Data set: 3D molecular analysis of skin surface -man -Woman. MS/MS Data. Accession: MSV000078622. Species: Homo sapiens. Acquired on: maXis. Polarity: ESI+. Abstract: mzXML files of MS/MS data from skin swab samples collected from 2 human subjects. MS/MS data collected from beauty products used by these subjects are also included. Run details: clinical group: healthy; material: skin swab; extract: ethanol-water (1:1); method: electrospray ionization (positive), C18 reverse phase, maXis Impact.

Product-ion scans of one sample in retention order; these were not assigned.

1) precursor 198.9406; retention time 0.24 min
masses = np.array([95.059, 110.008, 110.047, 128.016, 128.982, 137.068, 140.961, 147.991, 152.037, 155.079, 158.024, 158.929, 159.996, 164.027, 164.987, 168.033, 171.029, 175.111, 179.090, 180.072, 180.083, 180.087, 181.049, 182.028, 183.028, 184.047, 186.016, 197.103])
heights = np.array([39, 80, 32, 29, 29, 36, 32, 52, 37, 29, 30, 39, 49, 30, 51, 34, 31, 33, 47, 46, 30, 39, 40, 34, 40, 32, 32, 100])

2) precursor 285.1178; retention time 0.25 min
masses = np.array([106.049, 110.072, 144.049, 146.971, 156.077, 157.079, 166.104, 174.051, 175.098, 187.013, 194.021, 196.020, 198.942, 207.992, 213.063, 221.020, 221.103, 227.079, 229.000, 234.048, 237.980, 239.031, 241.954, 256.095, 265.027, 272.015, 278.052, 285.122])
heights = np.array([33, 72, 21, 18, 100, 21, 17, 17, 22, 18, 18, 16, 18, 17, 17, 17, 23, 18, 20, 18, 17, 23, 28, 20, 41, 17, 18, 37])

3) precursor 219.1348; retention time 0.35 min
masses = np.array([89.075, 102.051, 104.049, 107.045, 130.048, 130.064, 132.100, 143.887, 158.057, 172.978, 173.023, 173.126, 175.090, 176.120, 177.012, 178.134, 193.112, 199.071, 200.103, 201.081, 201.118, 202.061, 217.099, 219.137])
heights = np.array([15, 34, 54, 38, 27, 19, 55, 13, 14, 28, 35, 100, 40, 30, 20, 42, 32, 35, 25, 31, 23, 34, 43, 100])

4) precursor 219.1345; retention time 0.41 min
masses = np.array([116.069, 123.101, 128.108, 130.067, 131.001, 131.071, 132.042, 132.101, 141.088, 142.953, 152.023, 157.075, 158.062, 165.082, 173.128, 175.087, 176.117, 185.077, 197.110, 201.119, 202.124, 204.061, 217.109, 219.137])
heights = np.array([32, 39, 42, 50, 28, 30, 26, 100, 22, 18, 49, 28, 36, 31, 33, 39, 84, 23, 10, 42, 47, 42, 45, 57])

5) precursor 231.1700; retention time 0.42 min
masses = np.array([116.073, 118.083, 126.950, 130.121, 132.098, 135.048, 142.967, 144.095, 157.095, 158.961, 167.093, 178.913, 181.084, 182.988, 187.975, 188.114, 191.027, 191.184, 191.970, 209.061, 211.028, 211.097, 213.039, 228.256, 229.105, 229.156, 229.212, 231.171])
heights = np.array([20, 20, 14, 17, 16, 18, 15, 17, 13, 20, 15, 21, 14, 20, 17, 15, 19, 17, 35, 20, 20, 16, 23, 15, 17, 100, 32, 37])

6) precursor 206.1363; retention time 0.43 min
masses = np.array([106.847, 113.958, 120.075, 135.942, 141.091, 145.926, 164.025, 169.085, 170.041, 173.052, 186.948, 188.139, 189.046, 189.076, 191.000, 198.106])
heights = np.array([90, 84, 59, 76, 73, 69, 86, 65, 100, 94, 100, 75, 82, 51, 69, 96])

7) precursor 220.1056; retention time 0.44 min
masses = np.array([94.065, 109.101, 120.081, 132.072, 132.104, 133.105, 139.958, 141.055, 142.974, 149.015, 157.075, 159.092, 159.952, 161.033, 173.127, 175.084, 176.117, 176.991, 177.011, 177.118, 178.783, 179.118, 180.134, 189.120, 192.980, 201.123, 205.043, 218.197])
heights = np.array([47, 47, 87, 58, 100, 51, 42, 67, 43, 48, 53, 59, 43, 55, 55, 46, 94, 45, 48, 44, 53, 51, 44, 57, 44, 46, 42, 52])

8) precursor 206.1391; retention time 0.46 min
masses = np.array([98.982, 118.059, 120.078, 133.004, 146.056, 159.047, 166.087, 170.114, 186.959, 186.983, 187.016, 188.133, 204.135, 206.139])
heights = np.array([25, 16, 26, 18, 23, 19, 24, 24, 18, 14, 19, 24, 22, 100])

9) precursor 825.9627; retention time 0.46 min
masses = np.array([110.970, 156.084, 188.038, 209.208, 231.958, 241.137, 257.074, 274.944, 298.912, 315.091, 355.781, 469.898, 469.933, 546.056, 547.955, 561.243, 581.934, 583.180, 604.039, 662.912, 672.648, 678.052, 678.960, 717.067, 728.174, 737.046, 798.585, 825.958])
heights = np.array([39, 55, 29, 45, 43, 32, 40, 37, 47, 41, 37, 37, 46, 37, 38, 47, 38, 27, 24, 33, 38, 53, 36, 26, 39, 27, 53, 100])

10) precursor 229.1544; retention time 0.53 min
masses = np.array([93.054, 100.900, 108.017, 116.068, 116.920, 128.932, 131.004, 145.928, 163.951, 164.956, 166.129, 170.114, 171.865, 175.111, 180.995, 181.049, 182.972, 183.115, 184.104, 185.118, 186.957, 203.090, 210.112, 214.182, 227.087, 229.153])
heights = np.array([13, 16, 14, 41, 20, 9, 22, 17, 19, 14, 2, 16, 18, 8, 10, 16, 16, 20, 23, 12, 34, 9, 13, 17, 31, 100])

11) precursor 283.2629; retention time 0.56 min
masses = np.array([120.046, 125.127, 132.001, 168.924, 173.099, 182.977, 183.098, 191.000, 192.043, 210.017, 211.100, 219.210, 221.032, 223.236, 225.223, 229.114, 231.988, 239.031, 241.097, 243.227, 250.149, 257.246, 264.081, 265.181, 265.246, 277.143, 281.130, 283.261])
heights = np.array([68, 67, 63, 67, 75, 65, 52, 73, 62, 82, 65, 70, 85, 75, 57, 70, 73, 80, 72, 77, 53, 72, 60, 60, 53, 100, 65, 75])

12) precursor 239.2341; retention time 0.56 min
masses = np.array([104.983, 109.097, 112.029, 120.090, 136.072, 151.145, 152.003, 164.073, 166.087, 167.087, 177.012, 184.016, 191.884, 199.166, 201.180, 202.908, 221.076, 223.212, 236.037, 237.078, 237.121, 237.155])
heights = np.array([60, 67, 100, 94, 75, 67, 15, 70, 79, 81, 73, 7, 55, 60, 55, 79, 64, 52, 31, 52, 51, 81])

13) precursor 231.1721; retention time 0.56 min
masses = np.array([116.070, 117.073, 118.087, 128.950, 137.019, 138.095, 150.081, 154.974, 160.968, 169.090, 169.974, 172.037, 181.915, 183.111, 184.117, 187.959, 190.958, 192.035, 197.197, 198.092, 200.235, 205.077, 211.112, 213.039, 215.139, 229.117, 229.153, 231.169])
heights = np.array([33, 16, 19, 19, 20, 20, 13, 17, 19, 12, 19, 17, 22, 51, 16, 21, 19, 18, 22, 21, 11, 23, 12, 18, 18, 90, 93, 100])

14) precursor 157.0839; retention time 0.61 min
masses = np.array([95.086, 97.063, 100.928, 102.101, 109.842, 110.070, 110.101, 111.079, 113.057, 115.969, 128.050, 141.952, 155.106, 157.083])
heights = np.array([29, 42, 34, 35, 34, 100, 11, 33, 26, 46, 34, 38, 45, 37])

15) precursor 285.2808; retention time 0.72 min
masses = np.array([131.101, 139.114, 153.058, 160.861, 162.994, 174.098, 177.134, 193.126, 211.097, 215.200, 221.185, 225.110, 227.067, 243.228, 244.175, 244.982, 247.239, 247.871, 251.125, 257.249, 283.149])
heights = np.array([46, 40, 32, 47, 40, 40, 45, 43, 42, 35, 42, 100, 59, 52, 19, 20, 41, 22, 37, 52, 41])

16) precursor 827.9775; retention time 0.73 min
masses = np.array([188.120, 204.061, 227.084, 249.067, 264.097, 372.102, 410.334, 429.019, 482.148, 497.400, 505.167, 510.612, 542.050, 546.628, 560.903, 587.667, 620.973, 646.833, 649.234, 669.085, 708.443, 729.490, 743.967, 751.827, 783.315, 804.744, 825.971, 827.971])
heights = np.array([35, 15, 43, 29, 38, 22, 24, 26, 34, 27, 25, 32, 37, 29, 27, 24, 17, 22, 29, 22, 35, 34, 35, 29, 29, 18, 100, 71])

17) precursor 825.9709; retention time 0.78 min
masses = np.array([188.073, 227.085, 288.296, 428.714, 492.176, 532.028, 532.303, 534.606, 545.015, 568.200, 569.966, 573.783, 602.969, 622.805, 628.515, 629.913, 642.911, 678.783, 712.491, 775.554, 790.574, 794.754, 821.988, 825.959])
heights = np.array([44, 34, 5, 5, 38, 6, 32, 43, 30, 41, 36, 44, 32, 32, 46, 35, 28, 34, 41, 30, 29, 38, 32, 100])

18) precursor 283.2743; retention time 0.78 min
masses = np.array([121.104, 123.116, 150.132, 164.157, 166.086, 167.126, 177.160, 180.051, 181.161, 193.998, 195.170, 200.072, 213.190, 224.132, 235.112, 235.200, 237.209, 239.043, 243.225, 243.246, 246.195, 251.125, 257.249, 275.697, 281.153])
heights = np.array([43, 44, 37, 44, 69, 41, 38, 56, 45, 56, 33, 47, 44, 41, 49, 31, 57, 46, 38, 45, 31, 29, 100, 29, 53])

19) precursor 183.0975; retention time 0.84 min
masses = np.array([97.969, 116.972, 119.045, 121.062, 123.083, 127.036, 136.081, 141.960, 145.926, 149.017, 153.053, 159.831, 165.059, 169.087, 181.079, 183.099])
heights = np.array([26, 17, 17, 20, 20, 21, 22, 21, 20, 22, 21, 18, 17, 21, 18, 100])

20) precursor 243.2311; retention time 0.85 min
masses = np.array([130.999, 137.936, 145.062, 154.079, 158.117, 166.068, 183.101, 200.776, 201.061, 201.188, 203.004, 203.073, 205.193, 227.166, 227.959, 240.881, 241.214, 243.227])
heights = np.array([30, 16, 31, 40, 40, 5, 82, 22, 34, 51, 16, 40, 43, 34, 42, 39, 26, 100])

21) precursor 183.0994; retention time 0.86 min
masses = np.array([87.121, 91.902, 97.981, 110.066, 112.025, 113.958, 114.961, 116.970, 125.986, 136.079, 139.963, 140.024, 141.957, 143.913, 143.958, 145.001, 153.057, 154.071, 155.945, 156.069, 159.150, 159.970, 165.059, 165.088, 168.069, 181.083, 183.098])
heights = np.array([8, 8, 7, 12, 11, 7, 11, 5, 9, 12, 9, 10, 16, 8, 6, 6, 8, 7, 7, 8, 4, 16, 8, 9, 6, 10, 100])

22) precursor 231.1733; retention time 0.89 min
masses = np.array([113.013, 114.052, 116.069, 118.086, 126.033, 127.083, 134.037, 138.090, 152.126, 158.959, 158.994, 167.067, 183.110, 184.112, 187.062, 199.096, 201.163, 211.112, 214.923, 229.021, 229.121, 229.168, 229.219])
heights = np.array([28, 40, 39, 94, 43, 41, 51, 35, 22, 42, 40, 27, 100, 39, 25, 35, 34, 48, 43, 38, 69, 50, 23])

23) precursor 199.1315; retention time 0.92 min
masses = np.array([116.974, 128.950, 140.043, 158.961, 159.959, 168.953, 176.972, 185.050, 197.004, 197.082, 197.194])
heights = np.array([33, 32, 28, 100, 34, 32, 17, 28, 28, 12, 8])

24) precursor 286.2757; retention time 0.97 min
masses = np.array([112.029, 117.092, 143.183, 148.995, 152.033, 171.104, 191.958, 194.132, 194.998, 195.120, 210.150, 212.999, 214.054, 225.107, 227.076, 239.789, 241.088, 241.153, 249.186, 252.132, 257.240, 260.975, 265.152, 269.134, 269.215, 284.189])
heights = np.array([56, 76, 18, 55, 67, 85, 87, 71, 64, 67, 89, 60, 85, 100, 67, 64, 84, 78, 62, 98, 93, 56, 93, 69, 56, 80])

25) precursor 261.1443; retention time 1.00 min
masses = np.array([98.974, 115.049, 132.102, 133.062, 133.101, 138.097, 139.145, 146.063, 151.001, 174.997, 177.950, 181.054, 198.112, 199.082, 199.138, 200.209, 211.057, 215.112, 219.045, 221.029, 223.051, 227.169, 243.125, 244.116, 245.087, 245.129, 246.089, 261.146])
heights = np.array([30, 40, 79, 26, 36, 36, 29, 32, 48, 37, 34, 33, 67, 37, 37, 50, 45, 42, 53, 43, 25, 33, 35, 100, 46, 38, 34, 89])

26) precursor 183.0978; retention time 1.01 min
masses = np.array([93.968, 97.967, 114.951, 125.056, 125.986, 133.029, 137.057, 139.984, 140.977, 141.053, 141.959, 143.956, 156.066, 157.010, 159.959, 163.139, 165.057, 165.089, 167.085, 181.076, 181.156, 183.100])
heights = np.array([3, 29, 28, 20, 35, 33, 6, 19, 21, 19, 59, 31, 22, 22, 22, 6, 26, 24, 24, 34, 13, 100])

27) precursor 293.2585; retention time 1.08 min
masses = np.array([122.933, 133.036, 139.040, 141.105, 142.128, 160.133, 161.066, 191.115, 195.209, 202.112, 205.981, 217.032, 250.867, 251.087, 251.157, 274.218, 291.230])
heights = np.array([74, 58, 70, 26, 53, 100, 51, 54, 65, 65, 34, 59, 32, 62, 47, 43, 51])

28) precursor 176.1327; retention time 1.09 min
masses = np.array([88.026, 105.030, 124.914, 128.945, 129.955, 131.006, 135.947, 139.008, 139.149, 142.104, 143.129, 156.968, 157.082, 157.999, 158.114, 158.958, 159.077, 160.075, 160.955, 174.027])
heights = np.array([72, 70, 58, 27, 62, 75, 95, 87, 35, 83, 83, 60, 85, 57, 60, 68, 100, 68, 47, 62])

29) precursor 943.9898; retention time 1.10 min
masses = np.array([148.950, 429.794, 550.918, 579.106, 628.729, 703.029, 716.002, 735.102, 750.921, 800.938, 823.203, 925.052, 933.430, 943.985])
heights = np.array([2, 9, 18, 8, 2, 17, 15, 15, 12, 9, 12, 9, 12, 100])

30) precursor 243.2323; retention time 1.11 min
masses = np.array([100.988, 125.092, 129.090, 131.078, 139.109, 139.147, 163.032, 163.152, 168.942, 181.079, 183.099, 196.141, 209.170, 223.203, 226.150, 226.887, 228.235, 229.114])
heights = np.array([35, 30, 42, 5, 42, 42, 21, 24, 29, 34, 100, 26, 44, 31, 27, 27, 24, 30])
